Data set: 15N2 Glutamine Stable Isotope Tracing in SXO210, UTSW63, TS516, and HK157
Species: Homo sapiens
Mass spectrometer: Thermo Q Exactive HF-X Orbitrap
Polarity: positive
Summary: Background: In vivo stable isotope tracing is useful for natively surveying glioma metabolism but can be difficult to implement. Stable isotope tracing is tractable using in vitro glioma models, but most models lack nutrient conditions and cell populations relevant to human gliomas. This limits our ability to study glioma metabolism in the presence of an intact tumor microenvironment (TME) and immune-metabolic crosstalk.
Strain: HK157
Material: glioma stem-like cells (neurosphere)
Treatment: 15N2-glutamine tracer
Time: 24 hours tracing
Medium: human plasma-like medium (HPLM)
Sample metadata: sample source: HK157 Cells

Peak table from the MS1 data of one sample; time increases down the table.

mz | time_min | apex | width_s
266.016 | 5.51 | 3.0e4 | 7
144.080 | 5.51 | 2.6e4 | 9
210.049 | 5.53 | 2.9e5 | 8
226.023 | 5.53 | 1.7e5 | 8
149.059 | 5.53 | 5.8e4 | 6
241.997 | 5.53 | 5.8e4 | 7
188.175 | 5.53 | 2.7e4 | 19
331.987 | 5.53 | 2.7e4 | 7
106.086 | 5.55 | 1.2e5 | 11
163.933 | 5.55 | 3.8e4 | 20
324.823 | 5.55 | 2.3e4 | 9
250.042 | 5.55 | 2.1e4 | 6
170.132 | 5.57 | 1.0e5 | 9
306.857 | 5.57 | 5.7e4 | 32
456.123 | 5.57 | 3.8e4 | 14
356.855 | 5.57 | 3.5e4 | 16
170.140 | 5.57 | 3.0e4 | 9
141.065 | 5.57 | 2.2e4 | 19
140.003 | 5.59 | 3.3e4 | 8
170.116 | 5.59 | 3.3e4 | 16
179.907 | 5.59 | 2.3e4 | 48
115.123 | 5.61 | 3.0e5 | 13
143.117 | 5.61 | 1.8e5 | 25
204.127 | 5.61 | 1.5e5 | 6
192.110 | 5.61 | 5.7e4 | 17
205.120 | 5.61 | 4.4e4 | 8
322.831 | 5.61 | 3.9e4 | 19
119.082 | 5.61 | 2.9e4 | 8
162.899 | 5.63 | 1.7e5 | 43
307.042 | 5.63 | 1.6e5 | 8
291.068 | 5.63 | 1.5e5 | 7
84.081 | 5.63 | 5.8e4 | 18
139.039 | 5.63 | 3.6e4 | 10
138.043 | 5.63 | 3.5e4 | 9
139.111 | 5.63 | 2.9e4 | 23
388.802 | 5.63 | 2.8e4 | 12
85.028 | 5.65 | 3.2e5 | 8
87.093 | 5.65 | 2.2e5 | 5
137.045 | 5.65 | 2.1e5 | 9
149.023 | 5.65 | 1.5e5 | 6
224.841 | 5.65 | 1.3e5 | 7
177.134 | 5.65 | 1.0e5 | 8
306.058 | 5.65 | 9.5e4 | 12
226.104 | 5.65 | 7.6e4 | 7
172.152 | 5.65 | 5.6e4 | 13
102.055 | 5.65 | 3.9e4 | 27
300.859 | 5.65 | 3.7e4 | 16
313.051 | 5.65 | 2.8e4 | 9
269.087 | 5.65 | 2.8e4 | 8
308.040 | 5.65 | 2.8e4 | 7
223.080 | 5.65 | 2.6e4 | 29
292.066 | 5.65 | 2.2e4 | 7
152.056 | 5.67 | 2.3e5 | 9
176.065 | 5.67 | 1.4e5 | 8
184.919 | 5.67 | 1.3e5 | 33
119.083 | 5.67 | 1.1e5 | 6
192.039 | 5.67 | 6.8e4 | 7
268.103 | 5.67 | 6.4e4 | 9
171.125 | 5.67 | 6.0e4 | 20
222.083 | 5.67 | 5.5e4 | 19
316.079 | 5.67 | 4.9e4 | 21
191.117 | 5.67 | 3.3e4 | 15
242.961 | 5.67 | 3.3e4 | 14
178.035 | 5.67 | 3.2e4 | 20
251.053 | 5.67 | 2.8e4 | 20
162.076 | 5.67 | 2.6e4 | 22
290.085 | 5.69 | 7.9e4 | 10
170.170 | 5.69 | 6.3e4 | 6
213.159 | 5.69 | 5.5e4 | 10
128.070 | 5.69 | 3.7e4 | 10
216.867 | 5.69 | 3.2e4 | 8
395.042 | 5.69 | 3.2e4 | 13
77.624 | 5.69 | 2.7e4 | 13
87.093 | 5.70 | 1.9e5 | 3
266.864 | 5.70 | 1.4e5 | 32
224.843 | 5.70 | 1.2e5 | 5
357.086 | 5.70 | 8.1e4 | 7
264.081 | 5.70 | 6.0e4 | 7
124.039 | 5.70 | 2.7e4 | 13
176.875 | 5.72 | 1.9e5 | 43
447.120 | 5.72 | 7.2e4 | 7
234.917 | 5.72 | 5.9e4 | 19
235.079 | 5.72 | 4.3e4 | 11
74.108 | 5.72 | 3.1e4 | 9
228.006 | 5.72 | 2.7e4 | 11
242.099 | 5.74 | 1.7e5 | 7
250.891 | 5.74 | 1.3e5 | 32
170.131 | 5.74 | 1.3e5 | 6
200.893 | 5.74 | 1.2e5 | 26
170.124 | 5.74 | 6.2e4 | 22
245.095 | 5.74 | 6.1e4 | 9
170.134 | 5.74 | 5.9e4 | 8
278.954 | 5.74 | 5.2e4 | 19
372.829 | 5.74 | 4.4e4 | 17
348.867 | 5.74 | 4.0e4 | 8
165.086 | 5.74 | 3.7e4 | 7
84.911 | 5.74 | 2.2e4 | 7
157.108 | 5.76 | 1.2e5 | 22
168.945 | 5.76 | 7.3e4 | 32
170.087 | 5.76 | 6.4e4 | 26
